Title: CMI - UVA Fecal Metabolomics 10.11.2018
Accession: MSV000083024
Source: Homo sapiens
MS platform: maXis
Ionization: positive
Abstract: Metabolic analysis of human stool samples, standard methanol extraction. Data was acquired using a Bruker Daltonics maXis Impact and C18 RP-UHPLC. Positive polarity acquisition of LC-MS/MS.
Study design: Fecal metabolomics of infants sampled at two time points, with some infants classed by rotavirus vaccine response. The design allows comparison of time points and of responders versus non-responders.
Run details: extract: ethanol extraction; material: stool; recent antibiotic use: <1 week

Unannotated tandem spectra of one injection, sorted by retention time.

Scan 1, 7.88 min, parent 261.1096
vs [above 60% of base peak]: 261.110. s [25-60%]: 230.893,203.875,120.964. m [5-25%]: 116.973,97.065,115.077,119.088,162.134,133.971,218.975,247.884,124.079,152.980,215.890,254.917,139.969,194.860,217.871,233.906,256.059,135.965,121.093,234.052,253.897,228.891,199.027.

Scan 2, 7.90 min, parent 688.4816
vs [above 60% of base peak]: 505.338. s [25-60%]: 81.030,175.133,447.289,117.089,163.071,186.124,174.080,503.322,115.076,157.113. m [5-25%]: 233.186,121.099,137.011,153.004,390.260,621.405,113.133,190.020,685.783,139.076,215.143,371.818,379.188,95.090,177.119,389.252,563.372.

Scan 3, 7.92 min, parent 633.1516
vs [above 60% of base peak]: 633.153. s [25-60%]: 380.334. m [5-25%]: 631.463,224.060,210.012,355.071,283.034,631.529,381.337,300.057,208.859,630.495,286.014,289.274,209.076,614.883,130.044,166.128,212.016,287.013,555.270,81.032,97.065,295.156,119.084,441.371,157.083,214.865.

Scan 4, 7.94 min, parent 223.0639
vs [above 60% of base peak]: 223.061,209.012,200.970. s [25-60%]: 156.983,177.957,193.004,109.104,126.103,76.075,134.973,97.102,148.951,191.003,138.971,114.946,178.963,96.938,151.021,192.003. m [5-25%]: 118.977,207.036,179.215,95.089,183.956,211.006,164.116,204.977,118.941.

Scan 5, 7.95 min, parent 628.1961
vs [above 60% of base peak]: 371.105,355.072,299.061,267.003. s [25-60%]: 207.033,429.091,411.367,225.045,372.107,373.104,223.063,281.055,286.008,167.053. m [5-25%]: 359.026,297.091,356.079,149.055,319.196,268.975,283.035,379.173,177.173,345.250,208.029,143.108,285.007,226.042.

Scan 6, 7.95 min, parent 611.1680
vs [above 60% of base peak]: 355.072,609.363. s [25-60%]: 223.062,371.104,225.043. m [5-25%]: 299.063,285.010,191.004,282.044,373.085,266.999,287.004,226.050,372.113,300.064,283.265,209.013,224.062,227.019,360.028,356.056,207.033,281.046,299.095,359.021,268.977,325.982,248.995.

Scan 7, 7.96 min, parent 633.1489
vs [above 60% of base peak]: 633.153,380.331. m [5-25%]: 372.105,631.434,381.333,631.521,356.077,168.053,225.041,373.104,357.070,630.453,77.061,352.147,213.119,273.054,495.902,268.000,545.260,176.006,255.235,317.165,387.740,89.059,165.115,227.040,226.041,237.129.

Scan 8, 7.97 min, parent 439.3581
vs [above 60% of base peak]: 439.361. m [5-25%]: 149.099,189.168,145.100,177.131,147.116,135.079,123.116,111.117,107.086,150.098,374.784,244.130,153.093,178.132,81.069,83.046,183.059,327.810,177.090,267.121,293.196,236.108,283.216,173.123,135.982,315.223,99.080.

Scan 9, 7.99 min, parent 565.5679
vs [above 60% of base peak]: 310.310,282.280. s [25-60%]: 565.570,299.305,327.338,309.329,283.281. m [5-25%]: 281.297,311.310,95.085,258.178,328.338,337.096,293.101,300.303,547.557,97.099,96.888,261.913,300.365,312.306,125.091,307.871,393.269,528.465,79.957,274.829,165.159.

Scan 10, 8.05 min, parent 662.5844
vs [above 60% of base peak]: 662.589. s [25-60%]: 380.333. m [5-25%]: 381.339,496.338,380.252,255.159. w [below 5%]: 389.246,97.072,109.100,116.960,658.921,447.309,172.039,453.239,358.287,380.140,659.628,172.889,291.210,382.329,79.063,117.090,135.116,161.130,172.987,274.971,139.072,163.073.

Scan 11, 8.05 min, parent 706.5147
vs [above 60% of base peak]: 184.074. s [25-60%]: 99.081. m [5-25%]: 124.999,108.085,86.097,175.133,365.135,117.090,137.104,367.270,157.127,115.073,87.041,366.140,703.595,622.020,703.626,704.578,185.070,166.132,408.316,155.117. w [below 5%]: 85.062,641.124,146.109,186.080,407.317,703.684.

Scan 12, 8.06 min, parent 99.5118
vs [above 60% of base peak]: 88.004,97.009. m [5-25%]: 78.999,98.007,89.003,79.997. w [below 5%]: 92.944.
